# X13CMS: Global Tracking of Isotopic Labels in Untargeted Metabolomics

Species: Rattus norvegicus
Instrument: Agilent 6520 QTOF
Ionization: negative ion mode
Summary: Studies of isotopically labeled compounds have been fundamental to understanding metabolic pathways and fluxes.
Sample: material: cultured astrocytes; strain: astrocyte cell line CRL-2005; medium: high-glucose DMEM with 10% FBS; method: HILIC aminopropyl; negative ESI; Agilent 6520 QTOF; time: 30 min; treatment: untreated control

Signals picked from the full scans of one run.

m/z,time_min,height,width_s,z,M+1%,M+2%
490.176,9.13,2.0e4,46,-,-,-
389.112,9.15,1.0e4,42,-,-,-
509.153,9.19,1.4e4,52,-,-,-
487.172,9.21,1.0e6,50,1,24,9
423.231,9.21,1.3e4,71,-,-,-
243.169,9.23,1.7e4,71,1,18,-
229.134,9.24,2.5e4,95,-,-,-
519.183,9.24,1.2e4,84,-,-,-
366.114,9.54,1.8e4,100,-,-,-
317.135,9.54,1.0e4,159,-,-,-
246.073,9.55,3.7e4,97,-,-,-
346.139,9.55,3.6e4,87,1,14,-
258.073,9.55,1.8e4,99,-,-,-
344.133,9.59,1.0e6,87,-,-,-
345.136,9.63,1.8e5,87,-,-,-
513.151,9.85,3.5e4,41,-,-,-
333.089,9.87,3.1e5,38,1,18,7
289.100,9.87,1.8e4,42,1,21,-
256.234,9.96,1.8e4,493,-,-,-
494.169,10.01,4.3e4,68,1,30,-
307.110,10.02,1.1e6,88,1,18,-
616.229,10.02,1.5e4,30,1,49,-
637.208,10.04,1.6e4,33,-,-,-
615.226,10.07,4.1e4,28,-,-,-
370.105,10.10,1.0e4,42,-,-,-
498.285,10.12,2.4e4,59,-,-,-
166.076,10.30,1.9e4,78,-,-,-
164.071,10.37,1.9e6,79,1,10,-
351.130,10.37,7.3e4,71,1,21,-
147.044,10.37,3.4e4,80,-,-,-
329.145,10.38,1.6e4,29,-,-,-
376.141,10.41,1.6e4,86,1,25,-
260.058,10.46,2.2e4,68,-,-,-
229.145,10.46,1.0e4,5,-,-,-
303.130,10.54,2.1e4,84,-,-,-
371.057,10.55,1.5e5,41,1,22,8
329.182,10.79,1.3e4,37,-,-,-
258.981,10.84,3.4e4,49,1,9,104
80.917,10.87,4.3e4,48,-,-,-
78.919,10.88,4.3e4,47,-,-,-
